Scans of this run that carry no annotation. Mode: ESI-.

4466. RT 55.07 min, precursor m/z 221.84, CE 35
203.88 999
221.96 173
203.16 132
205.98 83
205.20 59
176.78 28
150.97 27

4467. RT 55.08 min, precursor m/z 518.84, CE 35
482.18 999
496.23 863
473.81 854
501.09 557
423.42 499
483.18 484
495.34 442
472.24 409
472.91 384
305.20 353
451.11 316
502.93 278
456.34 237
435.15 212
446.28 206
416.17 171
377.09 160
501.90 152
391.25 144
431.32 141
405.32 140
444.92 93
427.18 91
434.16 71
387.05 62
499.20 37

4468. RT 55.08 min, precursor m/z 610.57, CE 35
592.02 999
541.82 925
564.74 833
574.33 771
610.96 638
463.25 601
547.11 594
582.90 543
593.28 453
514.12 419
526.92 304
564.03 296
526.15 288
280.21 274
523.30 272
581.84 266
305.17 245
322.90 227
418.42 179
307.28 170
479.82 153
221.98 139
486.01 130
525.24 119
524.01 108
566.89 74

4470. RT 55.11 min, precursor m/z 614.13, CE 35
545.89 999
613.89 838
578.02 806
567.93 780
568.80 765
605.35 682
549.64 527
546.77 412
570.90 401
300.05 325
595.54 204
528.34 196
446.13 183
537.88 153
275.28 146
421.50 127
373.27 113
553.14 74
556.81 66
596.43 59

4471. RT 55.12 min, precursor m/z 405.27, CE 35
359.30 999
341.30 266
370.23 192
387.31 150
369.20 81
367.17 49
259.32 37
303.79 35
291.03 32
362.28 30
261.14 21
331.27 20
342.20 20

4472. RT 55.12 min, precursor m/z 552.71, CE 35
514.15 999
530.52 846
221.87 627
489.91 616
456.35 559
508.10 503
534.22 487
516.24 425
506.03 391
302.91 389
506.86 370
535.17 333
502.33 306
522.13 287
294.98 280
312.00 239
553.04 229
455.66 202
457.18 178
405.15 168
535.94 144
493.35 118
366.40 114
219.80 114
461.26 97
464.14 84
491.05 72
324.25 54

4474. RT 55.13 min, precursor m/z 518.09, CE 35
482.16 999
499.58 891
500.25 449
472.08 380
474.93 371
459.99 301
518.03 298
484.32 281
406.91 259
455.56 257
428.17 254
334.18 251
477.30 198
412.28 132
458.27 132
446.11 132
515.57 80
429.59 42

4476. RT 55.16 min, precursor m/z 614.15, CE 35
596.06 999
613.76 574
590.47 472
560.62 311
567.56 255
478.34 248
570.17 238
555.73 211
494.24 170
557.24 138
570.93 117
576.20 111
284.17 104
458.24 95
542.45 94
578.30 93
553.33 93
470.58 75
395.24 70
557.86 67
546.72 66
594.91 61
285.65 57

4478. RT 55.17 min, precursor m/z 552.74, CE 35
506.56 999
456.42 861
514.59 552
400.17 547
331.04 474
507.37 413
508.53 404
535.02 313
533.79 277
439.00 257
489.32 257
531.95 252
517.86 237
201.72 232
295.91 231
351.47 228
509.50 208
223.03 179
168.06 159
516.97 146
516.18 141
478.98 141
441.06 135
457.61 126
452.02 102
410.58 101
494.96 101
463.63 97
552.86 73
462.08 72
221.87 68
531.11 64
245.13 35

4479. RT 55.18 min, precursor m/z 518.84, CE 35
482.19 999
472.47 307
456.31 290
480.95 217
455.12 128
500.15 121
518.88 117
450.98 104
501.00 99
313.91 98
475.17 85
305.40 82
483.49 72
473.37 52
437.22 33
446.14 31
509.91 30
443.23 25
503.85 22

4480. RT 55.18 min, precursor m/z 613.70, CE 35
590.24 999
595.09 917
569.20 732
596.03 657
566.77 617
579.60 517
500.47 386
578.71 364
576.67 301
584.05 244
550.95 212
604.33 183
432.17 174
587.15 107
550.12 101
385.33 83
305.20 83
596.96 78
549.20 77

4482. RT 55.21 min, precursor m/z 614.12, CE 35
537.77 999
567.64 899
595.59 766
591.87 549
604.86 493
545.97 325
568.44 298
570.89 277
529.85 240
482.10 217
410.96 204
559.20 196
397.14 182
596.32 170
422.28 127
569.38 116
480.88 90
518.14 78
552.14 67
415.32 51

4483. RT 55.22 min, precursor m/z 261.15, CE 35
243.14 999
217.08 42
215.04 34

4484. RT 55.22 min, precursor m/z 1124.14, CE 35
1062.89 999
1101.59 172

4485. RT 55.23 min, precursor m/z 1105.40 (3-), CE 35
744.15 999
903.88 612
1086.28 479
1059.52 479
1105.40 272

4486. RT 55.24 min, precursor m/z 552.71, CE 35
456.26 999
507.05 755
203.91 554
412.92 377
535.15 350
506.07 324
481.61 309
292.95 275
499.17 257
484.25 224
509.30 198
450.15 197
517.08 194
516.22 187
392.19 180
510.36 171
167.07 140
534.12 111
321.26 102
511.52 101
454.50 90
202.03 88
508.58 88
514.44 85
533.39 84
457.19 80
489.34 76
497.17 65
319.93 64
490.94 63
220.02 56
457.99 55
464.03 55
221.77 52

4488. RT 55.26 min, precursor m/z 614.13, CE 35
567.88 999
595.85 465
552.18 443
529.60 418
541.13 300
508.37 292
477.65 291
526.50 280
442.36 256
268.04 251
502.28 221
594.13 215
593.00 189
514.58 140
524.50 139
273.37 126
570.15 111
484.57 97
479.58 95
545.86 87

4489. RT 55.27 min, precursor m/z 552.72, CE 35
456.18 999
457.19 963
446.26 661
489.99 558
534.98 539
552.96 528
221.82 519
506.97 513
453.01 491
506.15 425
489.34 419
480.02 398
300.79 379
505.54 318
466.81 248
516.10 236
514.20 217
533.15 214
508.48 188
219.50 165
236.41 142
484.47 98
509.51 90
243.29 73

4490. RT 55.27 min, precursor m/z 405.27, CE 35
359.25 999
341.32 297
386.78 120
370.23 61
320.77 46
260.88 45
360.24 44
369.00 40
385.11 37
333.50 33
336.82 31
387.60 28
291.08 21
361.82 20

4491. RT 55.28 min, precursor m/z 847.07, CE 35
823.80 999
807.59 894
828.95 705
754.97 437
845.48 376
829.89 342
800.76 316
735.17 162
784.62 155
732.76 136
782.95 94

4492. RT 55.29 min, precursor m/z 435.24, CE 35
388.95 999
371.31 345
417.31 246
339.39 220
400.21 199
299.79 192
289.13 175
391.98 163
258.02 152
353.52 142
373.95 135
419.26 125
391.24 116
343.35 115
408.52 99
338.45 91
416.55 79
292.96 75
158.97 72
398.99 70
305.12 60
407.33 47
346.83 45
418.20 32
398.35 30
373.17 25

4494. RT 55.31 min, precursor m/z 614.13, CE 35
567.72 999
595.88 823
534.36 722
546.81 702
522.56 543
596.80 498
577.28 422
518.57 405
447.90 393
561.04 303
576.33 287
555.72 266
531.96 248
513.72 247
540.91 229
574.30 229
590.61 206
604.98 199
451.31 194
571.93 190
525.39 179
355.33 166
541.69 157
577.98 151
467.01 148
325.25 123
614.10 121
579.30 105
593.98 91

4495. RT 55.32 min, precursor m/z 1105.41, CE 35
1087.29 999
1086.16 789
1084.19 655
794.11 258
1081.80 174

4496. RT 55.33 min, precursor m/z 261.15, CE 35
243.14 999
217.01 31
245.26 23

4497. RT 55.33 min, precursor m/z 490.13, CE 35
454.33 999
444.03 94
472.24 54
452.22 46
473.00 35
482.81 27
446.33 25
468.55 20

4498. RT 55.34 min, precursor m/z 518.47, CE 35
482.29 999
450.97 540
501.07 489
446.35 485
320.03 473
423.30 464
498.12 424
500.10 419
496.48 315
474.11 281
472.04 268
480.08 240
483.39 228
315.84 211
456.11 195
518.80 194
472.78 181
444.23 170
458.89 161
475.11 147
409.20 135
246.62 125
402.24 122
392.18 118
454.37 118
346.29 105
314.43 105
401.36 63

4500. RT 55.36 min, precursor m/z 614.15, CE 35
578.04 999
596.02 703
485.76 628
567.86 583
582.55 501
597.25 429
569.96 384
523.78 365
604.58 317
552.88 280
518.48 170
605.37 159
383.24 137
572.84 127
387.31 117
527.91 73

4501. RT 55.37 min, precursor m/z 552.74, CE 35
506.96 999
442.49 494
456.37 459
516.53 394
535.22 330
526.60 283
544.43 282
222.00 240
461.24 166
514.83 154
448.44 144
488.96 131
535.98 130
485.08 118
472.98 101
515.47 98
508.42 73
385.53 68
454.51 62
467.50 48
203.94 46
405.44 41
514.15 38
533.18 34
509.42 34
533.81 30
543.82 25
290.31 22

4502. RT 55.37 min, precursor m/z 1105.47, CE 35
1086.01 999
1074.12 627
1087.66 254
943.78 226
1082.56 204

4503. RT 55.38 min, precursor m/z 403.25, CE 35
357.08 999
385.20 366
335.29 240
367.23 216
358.91 207
339.26 161
369.57 154
275.10 131
307.06 113
394.45 108
199.83 89
303.15 88
289.20 83
311.16 82
397.38 69
184.94 68
281.23 64
213.10 43
169.10 39
205.07 37
317.53 35
346.19 33
315.09 29
360.00 27
260.84 26
299.06 26
376.10 23
293.98 22
269.24 21

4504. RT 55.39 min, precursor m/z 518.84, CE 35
482.13 999
500.31 732
472.26 717
501.24 709
455.31 498
483.29 420
518.92 420
474.91 175
473.54 174
480.15 169
456.35 146
446.11 140
442.08 136
335.09 129
429.09 129
475.99 97
422.48 90
501.97 89
214.41 89
330.15 76
427.38 74
447.13 60
413.38 54
289.35 48
450.77 44
273.88 43
390.94 40

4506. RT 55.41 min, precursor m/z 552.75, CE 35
515.98 999
456.17 949
221.93 782
553.04 408
514.23 381
508.87 328
491.95 298
507.22 254
506.29 228
464.68 225
529.61 193
484.01 165
534.11 161
460.02 149
405.21 148
408.31 129
480.91 114
463.18 108
234.90 95
493.10 87
273.11 81
484.91 79
498.03 72
203.73 67
508.22 67
405.94 52
457.28 48
521.96 47
522.78 35
368.12 31

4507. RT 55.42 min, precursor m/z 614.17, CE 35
595.82 999
568.32 430
565.91 336
556.93 215
578.31 185
606.09 145
283.93 135
575.35 114
556.06 109
329.20 104
584.98 104
551.70 98
460.92 91
596.62 90
194.95 85
546.72 80
530.03 71
588.93 64
593.67 45
416.09 38
388.84 35
571.73 31

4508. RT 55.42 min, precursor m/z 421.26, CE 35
403.15 999
375.30 406
357.33 370
358.24 343
385.43 287
386.30 247
376.97 206
307.42 163
377.94 159
404.37 150
346.93 140
384.50 127
339.28 115
412.10 114
340.80 106
145.03 104
360.89 93
292.01 87
193.04 84
405.22 84
275.02 83
205.16 66
243.35 63
253.07 45
354.16 41
421.03 39
162.80 37
353.02 36
283.45 34
305.08 29
291.28 26
156.87 25
255.31 23

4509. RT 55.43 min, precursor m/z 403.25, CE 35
357.02 999
385.12 622
359.07 438
338.95 246
339.57 218
288.93 214
275.12 194
307.10 192
357.97 186
385.93 168
367.31 161
311.28 138
326.97 134
394.99 124
360.13 121
312.07 109
143.17 98
323.45 88
233.19 74
238.92 64
247.00 62
383.47 60
369.85 56
197.27 51
271.20 46
128.97 45
355.74 32
305.19 32
397.44 31
277.24 31
309.10 25
281.29 23
182.86 20
321.63 20

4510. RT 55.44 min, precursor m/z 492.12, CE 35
456.22 999
454.21 861
445.40 617
446.44 360
407.02 121
434.50 104
473.36 81
427.95 79
447.96 71
396.29 67
474.18 53
290.10 42
423.96 36
274.06 33
457.30 29
447.07 28
408.14 28
463.17 26
307.22 23
388.41 22
283.18 21
451.71 21

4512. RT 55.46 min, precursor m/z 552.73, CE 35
516.40 999
455.98 734
534.16 594
544.05 593
221.93 569
506.40 548
219.86 291
517.34 223
543.08 208
535.22 190
508.81 165
437.16 162
407.07 148
474.14 111
514.47 110
490.88 109
537.12 101
454.99 97
507.29 81
208.84 64
473.40 60
483.94 45
349.03 44
456.61 38
203.92 32

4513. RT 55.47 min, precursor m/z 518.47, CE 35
482.27 999
472.10 558
456.45 464
508.77 419
501.25 415
474.39 412
455.46 396
472.93 338
475.12 141
391.19 121
499.71 114
479.15 101
450.92 98
430.42 89
446.28 75
429.26 74
421.99 66
490.07 65
483.26 64
477.77 59

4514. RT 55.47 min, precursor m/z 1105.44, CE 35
1085.95 999
1105.51 189

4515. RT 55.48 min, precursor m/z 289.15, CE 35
271.19 999
253.15 128
227.10 45
255.25 25
244.99 22

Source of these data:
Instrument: LTQ-FT (Thermo Fisher Scientific)
Sample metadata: a blank or control run
Project: LC-MS analysis of parsley
